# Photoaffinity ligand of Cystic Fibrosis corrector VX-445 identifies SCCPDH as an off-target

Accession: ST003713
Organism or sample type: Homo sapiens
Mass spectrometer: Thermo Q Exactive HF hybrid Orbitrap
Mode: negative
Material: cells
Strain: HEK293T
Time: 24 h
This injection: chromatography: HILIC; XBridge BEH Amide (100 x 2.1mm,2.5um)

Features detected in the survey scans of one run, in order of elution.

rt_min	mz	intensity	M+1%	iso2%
2.15	88.040	3.5e4	-	-
2.15	445.200	2.6e4	-	-
2.16	286.091	6.1e4	-	-
2.16	80.965	3.5e4	-	-
2.16	135.010	6.6e4	-	-
2.16	179.014	3.6e4	-	-
2.16	243.103	5.6e4	-	-
2.16	287.111	3.5e4	-	-
2.17	244.100	2.6e5	9	-
2.17	133.011	9.4e4	-	-
2.17	332.114	4.6e4	-	-
2.17	288.107	6.3e4	-	-
2.17	331.118	3.5e4	-	-
2.18	333.092	2.9e4	-	-
2.20	179.014	5.4e4	-	-
2.20	106.041	1.2e5	-	-
2.21	133.011	1.5e5	-	-
2.21	129.020	2.9e4	-	-
2.22	115.039	2.3e5	-	-
2.22	87.009	4.0e4	-	-
2.22	150.026	3.0e4	-	-
2.23	219.027	7.6e4	-	-
2.23	221.026	4.6e4	-	-
2.23	116.999	2.8e4	-	-
2.23	176.038	1.1e5	-	-
2.24	130.016	1.3e5	9	-
2.24	106.041	1.3e5	-	-
2.24	218.031	1.1e5	-	-
2.24	232.012	7.9e4	-	-
2.24	87.009	3.7e4	-	-
2.24	103.024	3.3e4	-	-
2.24	103.040	5.7e4	-	-
2.24	174.024	4.1e4	-	-
2.24	540.331	2.7e4	32	-
2.25	104.021	2.5e5	-	-
2.25	131.013	1.8e5	-	-
2.25	166.050	7.2e4	-	-
2.25	151.022	6.2e4	-	-
2.25	133.009	4.3e4	-	-
2.25	134.013	2.5e4	-	-
2.25	203.015	1.3e5	-	-
2.25	135.010	1.1e5	-	-
2.25	233.009	1.0e5	-	-
2.25	89.005	9.8e4	-	-
2.25	247.028	8.3e4	-	-
2.25	157.015	7.6e4	-	-
2.25	177.019	6.3e4	-	-
2.25	263.034	4.8e4	-	-
2.26	248.025	2.0e5	-	-
2.26	202.019	1.1e5	-	-
2.26	132.015	8.8e4	-	-
2.26	262.038	7.4e4	-	-
2.26	129.020	3.5e4	-	-
2.26	136.862	2.4e4	-	-
2.26	220.029	4.6e4	-	-
2.26	175.020	3.7e4	-	-
2.27	217.035	4.9e4	-	-
2.27	246.026	4.7e4	-	-
2.27	261.042	4.5e4	-	-
2.27	573.391	1.5e5	29	-
2.27	83.025	3.7e4	-	-
2.27	245.030	2.6e4	-	-
2.27	249.021	2.1e5	-	-
2.27	248.025	2.1e5	-	-
2.27	133.011	1.8e5	-	-
2.27	247.023	4.4e4	-	-
2.27	201.022	4.2e4	-	-
2.27	221.023	3.8e4	-	-
2.28	203.021	1.9e5	-	-
2.28	176.022	4.7e4	-	-
2.28	527.169	3.8e4	-	-
2.28	217.050	2.9e4	-	-
2.28	157.050	2.4e4	-	-
2.29	220.027	4.5e4	-	-
2.29	526.166	1.2e5	-	-
2.30	116.035	7.7e4	-	-
2.30	87.009	4.6e4	-	-
2.30	220.065	3.1e4	-	-
2.30	179.014	6.0e4	-	-
2.30	134.014	2.7e4	-	-
2.30	164.983	2.3e4	-	-
2.31	137.035	7.0e4	-	-
2.31	98.025	2.5e4	-	-
2.33	106.041	1.7e5	-	-
2.33	135.010	9.7e4	-	-
2.33	124.121	5.5e4	-	-
2.33	93.046	4.4e4	-	-
2.34	132.012	3.0e4	-	-
2.34	167.127	2.3e4	-	-
2.34	231.030	5.8e4	-	-
2.34	230.033	4.8e4	-	-
2.35	106.041	1.6e5	-	-
2.35	107.012	2.7e4	-	-
2.36	160.935	4.7e4	-	-
2.36	73.029	2.8e4	-	-
2.37	117.019	6.4e4	-	-
2.37	178.018	4.3e4	-	-
2.38	179.014	5.5e4	-	-
2.39	106.041	1.6e5	-	-
2.40	136.862	2.6e4	-	-
2.41	160.841	5.6e4	-	-
2.41	162.839	5.2e4	-	-
2.42	173.045	6.9e4	-	-
2.44	203.034	2.3e5	14	27
2.44	202.038	1.7e5	-	-
2.44	171.946	4.8e4	-	-
2.44	201.042	3.9e4	-	-
2.44	177.038	2.8e4	-	-
2.45	159.027	7.6e4	-	-
2.45	133.031	6.2e4	-	-
2.45	237.005	5.8e4	-	-
2.45	179.033	3.7e4	-	-
2.45	158.031	3.6e4	-	-
2.45	204.034	2.8e4	-	-
2.45	201.038	1.7e5	-	-
2.45	275.056	3.5e4	-	-
2.45	236.009	3.0e4	-	-
2.45	274.060	2.3e4	-	-
2.45	161.026	1.5e5	-	-
2.45	145.050	7.9e4	-	-
2.46	233.044	8.7e4	-	-
2.46	288.986	4.1e4	-	-
2.47	114.024	2.0e5	-	-
2.47	187.036	7.9e4	-	-
2.47	232.048	4.3e4	-	-
2.47	186.922	2.4e4	-	-
2.47	161.026	2.0e5	-	-
2.47	313.052	2.8e4	-	-
2.48	133.050	2.5e4	-	-
2.48	160.029	5.8e4	-	-
2.48	433.012	4.0e4	-	-
2.48	421.012	3.8e4	-	-
2.48	239.004	3.3e4	-	-
2.48	178.920	3.1e4	-	-
2.48	96.970	2.9e4	-	-
2.48	265.019	2.5e4	-	-
2.48	325.008	5.9e4	-	-
2.48	276.992	4.6e4	-	-
2.48	192.001	4.2e4	-	-
2.49	232.975	2.0e5	-	-
2.49	114.024	1.9e5	-	-
2.49	188.949	7.6e4	-	-
2.49	774.531	3.7e4	-	-
2.49	551.033	3.4e4	-	-
2.49	353.024	2.3e4	-	-
2.49	157.011	9.7e4	-	-
2.49	323.007	9.0e4	-	-
2.49	192.998	7.4e4	-	-
2.49	761.519	7.3e4	-	-
2.49	469.030	4.3e4	-	-
2.49	354.984	3.0e4	-	-
2.50	180.989	5.9e4	-	-
2.50	423.008	4.4e4	-	-
2.50	447.028	4.3e4	-	-
2.50	565.013	3.2e4	-	-
2.51	231.967	1.7e5	-	-
2.51	368.999	4.5e4	-	-
2.51	383.015	4.1e4	-	-
2.51	236.971	3.8e4	-	-
2.51	270.976	3.2e4	-	-
2.51	221.012	1.5e5	-	-
2.51	89.232	1.2e5	-	-
2.51	448.181	6.9e4	-	-
2.51	94.995	6.1e4	-	-
2.52	308.998	6.5e4	-	-
2.52	293.034	3.7e4	-	-
2.52	218.497	3.1e4	-	-
2.52	88.817	1.3e5	-	-
2.52	71.014	1.7e5	-	-
2.52	760.515	1.1e5	-	-
2.52	234.976	1.1e5	-	-
2.52	130.992	7.2e4	-	-
2.52	187.941	5.4e4	-	-
2.53	229.952	1.3e5	-	-
2.53	162.998	4.1e4	-	-
2.53	176.997	5.4e4	-	-
2.53	244.968	5.3e4	-	-
2.53	305.023	5.1e4	-	-
2.53	336.993	4.8e4	-	-
2.53	385.011	3.9e4	-	-
2.54	788.547	9.0e4	-	-
2.54	259.001	8.1e4	-	-
2.54	134.030	7.1e4	-	-
2.54	144.959	6.1e4	-	-
2.54	174.059	5.5e4	-	-
2.55	885.552	1.1e5	-	-
2.55	405.017	8.0e4	-	-
2.55	355.020	6.9e4	-	-
2.55	155.951	9.5e4	-	-
2.55	103.003	6.6e4	-	-
2.55	162.982	4.8e4	-	-
2.55	323.014	8.1e4	-	-
2.55	368.999	4.9e4	-	-
2.55	465.018	4.9e4	-	-
2.55	160.029	4.2e4	-	-
2.55	433.012	3.8e4	-	-
2.55	473.005	3.3e4	-	-
2.55	418.996	3.2e4	-	-
2.56	387.026	5.3e4	-	-
2.56	188.998	4.3e4	-	-
